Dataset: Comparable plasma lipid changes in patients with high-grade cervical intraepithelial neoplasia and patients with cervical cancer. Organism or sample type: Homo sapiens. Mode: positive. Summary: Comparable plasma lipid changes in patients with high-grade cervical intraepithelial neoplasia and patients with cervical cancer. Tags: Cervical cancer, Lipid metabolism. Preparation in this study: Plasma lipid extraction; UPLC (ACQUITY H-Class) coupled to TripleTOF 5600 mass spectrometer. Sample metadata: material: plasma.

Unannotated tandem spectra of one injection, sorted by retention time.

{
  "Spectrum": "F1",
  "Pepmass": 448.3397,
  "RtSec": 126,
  "mz": [448.3386, 448.3445, 439.8499, 60.0782, 85.0969, 308.1992, 309.2145, 325.2687, 331.1379, 343.9450, 365.1783, 365.2242, 395.2234, 404.8283],
  "relInt": [100, 55, 5, 2, 2, 2, 2, 2, 2, 2, 2, 2, 2, 2]
}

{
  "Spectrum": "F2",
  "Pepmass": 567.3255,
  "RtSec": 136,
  "mz": [567.3340, 544.3311, 544.3674, 508.2318, 104.1114],
  "relInt": [100, 16, 16, 10, 5]
}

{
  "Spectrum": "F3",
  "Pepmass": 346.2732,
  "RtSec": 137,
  "mz": [346.2777, 346.2725, 328.9991, 329.2016, 88.1146, 215.1671],
  "relInt": [100, 74, 17, 9, 4, 4]
}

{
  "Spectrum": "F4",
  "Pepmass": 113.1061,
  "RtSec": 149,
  "mz": [113.1079, 113.1049, 69.0414, 56.0546, 56.0620, 69.0344, 69.0755, 70.0677, 84.0783, 84.0861, 84.0977, 85.0671, 85.0775, 86.9118],
  "relInt": [100, 48, 8, 4, 4, 4, 4, 4, 4, 4, 4, 4, 4, 4]
}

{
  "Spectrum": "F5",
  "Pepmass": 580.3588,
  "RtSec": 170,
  "mz": [580.3555, 522.3477, 522.3607, 184.0683, 522.3380, 522.3768],
  "relInt": [100, 59, 29, 20, 15, 15]
}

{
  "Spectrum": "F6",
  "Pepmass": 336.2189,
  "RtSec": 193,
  "mz": [295.1934, 295.1982, 295.1885, 336.2173, 319.3032, 59.0707, 319.2780],
  "relInt": [100, 55, 50, 33, 11, 5, 5]
}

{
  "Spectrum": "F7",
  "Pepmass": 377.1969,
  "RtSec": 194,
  "mz": [377.1960, 295.1982, 295.1861, 295.1934, 336.2146, 336.2302, 336.2379, 261.0461, 256.9555],
  "relInt": [100, 31, 27, 27, 27, 23, 15, 12, 8]
}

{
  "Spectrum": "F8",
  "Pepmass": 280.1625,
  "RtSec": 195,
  "mz": [150.0245, 280.1594, 280.1641, 149.0207, 149.0259, 150.0297, 206.0921, 149.0293, 206.0880, 150.0349, 205.0913, 205.0812, 149.0138],
  "relInt": [100, 89, 82, 66, 60, 54, 36, 33, 31, 18, 14, 14, 12]
}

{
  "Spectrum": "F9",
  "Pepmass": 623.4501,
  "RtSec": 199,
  "mz": [623.4492, 614.9411, 73.0701],
  "relInt": [100, 19, 6]
}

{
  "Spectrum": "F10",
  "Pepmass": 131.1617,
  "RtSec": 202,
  "mz": [131.1645, 131.1597, 57.0777, 58.0736, 58.0812, 60.0465, 69.0318, 74.1013, 85.0734, 89.0319, 89.0386, 89.0759, 99.0060],
  "relInt": [100, 86, 4, 4, 4, 4, 4, 4, 4, 4, 4, 4, 4]
}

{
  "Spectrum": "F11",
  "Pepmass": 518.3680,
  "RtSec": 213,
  "mz": [518.3634, 518.3730, 159.0601, 441.3414, 381.2871, 381.3036, 441.3028, 441.3177, 501.3280, 84.0845],
  "relInt": [100, 71, 24, 19, 14, 14, 14, 14, 14, 5]
}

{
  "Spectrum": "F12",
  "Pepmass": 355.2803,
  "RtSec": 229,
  "mz": [355.2787, 59.0643],
  "relInt": [100, 28]
}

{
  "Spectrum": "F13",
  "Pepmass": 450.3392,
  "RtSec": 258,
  "mz": [450.3361, 450.3451, 59.0620, 59.0696, 58.8873],
  "relInt": [100, 71, 26, 10, 2]
}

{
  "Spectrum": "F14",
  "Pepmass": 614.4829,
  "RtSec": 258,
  "mz": [614.4848, 614.4778, 597.4533, 271.2636],
  "relInt": [100, 75, 8, 4]
}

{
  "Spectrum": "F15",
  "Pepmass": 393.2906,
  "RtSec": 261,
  "mz": [393.2848, 393.2932, 150.0228, 149.0225, 149.0294, 150.0262, 151.0230, 168.0380, 281.1607, 281.1702, 168.0325, 335.1402, 349.0023, 349.9109, 375.3213, 375.3870],
  "relInt": [100, 69, 26, 21, 21, 21, 21, 16, 16, 16, 10, 5, 5, 5, 5, 5]
}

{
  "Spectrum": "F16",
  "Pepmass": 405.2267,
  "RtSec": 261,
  "mz": [405.2207, 405.2292, 323.2257, 323.2181, 364.2554, 129.0823],
  "relInt": [100, 60, 30, 15, 15, 5]
}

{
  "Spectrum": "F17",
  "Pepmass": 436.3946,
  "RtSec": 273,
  "mz": [391.2810, 419.3838, 419.3693, 436.3896, 436.3955, 391.2755, 149.0172, 167.0302, 261.1531, 391.2643],
  "relInt": [100, 86, 72, 72, 72, 44, 28, 28, 28, 28]
}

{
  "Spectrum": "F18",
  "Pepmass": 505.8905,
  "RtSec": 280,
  "mz": [505.8942, 505.8878, 497.3755, 497.3629, 497.3850, 497.3944, 362.7202, 496.8589, 59.0697],
  "relInt": [100, 90, 30, 25, 20, 15, 10, 10, 5]
}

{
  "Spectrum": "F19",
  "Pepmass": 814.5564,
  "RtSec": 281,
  "mz": [814.5573, 814.5492, 814.5654, 796.5443, 796.5203, 796.5283, 796.5762, 778.5118, 778.5907],
  "relInt": [100, 80, 79, 33, 20, 20, 12, 8, 8]
}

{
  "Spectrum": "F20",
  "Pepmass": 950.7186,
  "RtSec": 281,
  "mz": [950.7261, 950.7175, 950.7044, 91.8685, 194.1236, 846.8771, 853.9640, 859.0914],
  "relInt": [100, 72, 62, 5, 5, 5, 5, 5]
}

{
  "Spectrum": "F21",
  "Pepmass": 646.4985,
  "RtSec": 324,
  "mz": [646.4971, 184.0701, 59.0653],
  "relInt": [100, 9, 5]
}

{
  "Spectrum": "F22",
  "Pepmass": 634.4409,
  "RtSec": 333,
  "mz": [634.4395, 634.4501, 184.0755, 345.3428, 390.2113, 505.1885, 528.8934, 529.1079, 532.3433, 538.3519, 559.7977, 572.8061, 572.8771],
  "relInt": [100, 55, 6, 3, 3, 3, 3, 3, 3, 3, 3, 3, 3]
}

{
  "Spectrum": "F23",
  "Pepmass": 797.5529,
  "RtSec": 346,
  "mz": [797.5441, 797.5560, 779.5280, 779.5516, 779.5595, 795.0403, 738.4583],
  "relInt": [100, 61, 9, 9, 7, 5, 4]
}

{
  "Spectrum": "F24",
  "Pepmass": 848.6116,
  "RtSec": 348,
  "mz": [848.6179, 848.6056, 830.5598, 790.5707, 790.5389],
  "relInt": [100, 62, 38, 31, 23]
}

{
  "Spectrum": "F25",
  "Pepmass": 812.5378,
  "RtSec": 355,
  "mz": [812.5421, 812.5340, 810.0228, 794.5316, 146.9875],
  "relInt": [100, 74, 7, 7, 4]
}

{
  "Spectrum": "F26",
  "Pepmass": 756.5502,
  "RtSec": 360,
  "mz": [756.5452, 756.5607, 754.1959, 133.0938],
  "relInt": [100, 100, 7, 4]
}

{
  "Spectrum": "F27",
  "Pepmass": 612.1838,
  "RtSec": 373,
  "mz": [612.1823, 612.1927, 595.4897, 356.0744],
  "relInt": [100, 50, 12, 7]
}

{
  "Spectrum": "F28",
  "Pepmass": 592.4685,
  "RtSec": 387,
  "mz": [592.4664, 592.4767, 59.0631, 180.0759, 505.2553, 507.2517, 509.2839, 512.4070],
  "relInt": [100, 69, 4, 4, 4, 4, 4, 4]
}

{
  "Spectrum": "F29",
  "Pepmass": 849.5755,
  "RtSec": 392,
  "mz": [849.5683, 831.5612, 184.0719, 789.2596, 790.0458],
  "relInt": [100, 10, 5, 5, 5]
}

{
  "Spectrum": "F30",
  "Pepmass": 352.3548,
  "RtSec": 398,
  "mz": [352.3595, 352.3542, 74.0989, 74.0953, 59.0793],
  "relInt": [100, 65, 8, 6, 2]
}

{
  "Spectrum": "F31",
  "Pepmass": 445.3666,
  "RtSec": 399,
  "mz": [445.3607, 445.3666, 428.3751, 428.3810, 428.3985, 289.2902],
  "relInt": [100, 60, 18, 18, 11, 9]
}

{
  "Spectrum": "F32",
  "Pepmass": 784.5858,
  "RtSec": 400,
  "mz": [784.5821, 784.5939, 766.5925, 269.1942],
  "relInt": [100, 70, 6, 3]
}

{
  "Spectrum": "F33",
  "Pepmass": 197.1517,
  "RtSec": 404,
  "mz": [155.0781, 113.0342, 152.9233, 155.0746, 71.0813],
  "relInt": [100, 76, 49, 49, 24]
}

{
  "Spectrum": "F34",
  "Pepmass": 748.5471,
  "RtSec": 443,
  "mz": [748.5483, 748.5561, 676.5764, 105.1099],
  "relInt": [100, 100, 12, 6]
}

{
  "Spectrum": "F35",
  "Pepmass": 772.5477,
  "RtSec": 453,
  "mz": [772.5422, 772.5500, 770.2505],
  "relInt": [100, 54, 18]
}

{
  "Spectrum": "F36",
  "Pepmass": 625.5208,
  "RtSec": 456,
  "mz": [625.5233, 625.5127, 59.0652, 135.1145, 505.1465, 519.9240, 527.0195, 540.9637, 563.8290, 580.9224],
  "relInt": [100, 93, 6, 6, 6, 6, 6, 6, 6, 6]
}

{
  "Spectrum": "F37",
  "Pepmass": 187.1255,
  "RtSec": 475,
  "mz": [187.1247, 145.0972, 169.9648, 145.0921, 88.0256, 104.9929, 55.0572, 55.0613],
  "relInt": [100, 24, 24, 18, 11, 11, 6, 6]
}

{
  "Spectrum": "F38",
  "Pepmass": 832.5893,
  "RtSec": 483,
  "mz": [832.5826, 571.5383, 806.5148, 806.5831],
  "relInt": [100, 9, 9, 9]
}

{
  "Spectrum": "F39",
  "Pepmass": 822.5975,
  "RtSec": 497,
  "mz": [822.5964, 570.5392, 570.5594, 764.5319, 764.5515],
  "relInt": [100, 39, 39, 39, 39]
}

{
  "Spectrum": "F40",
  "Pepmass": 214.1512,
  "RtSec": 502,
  "mz": [214.1552, 214.1490, 127.0837, 127.0869, 197.1215, 55.0594, 60.0467, 127.0487, 128.0779, 131.0806],
  "relInt": [100, 37, 10, 10, 10, 5, 5, 5, 5, 5]
}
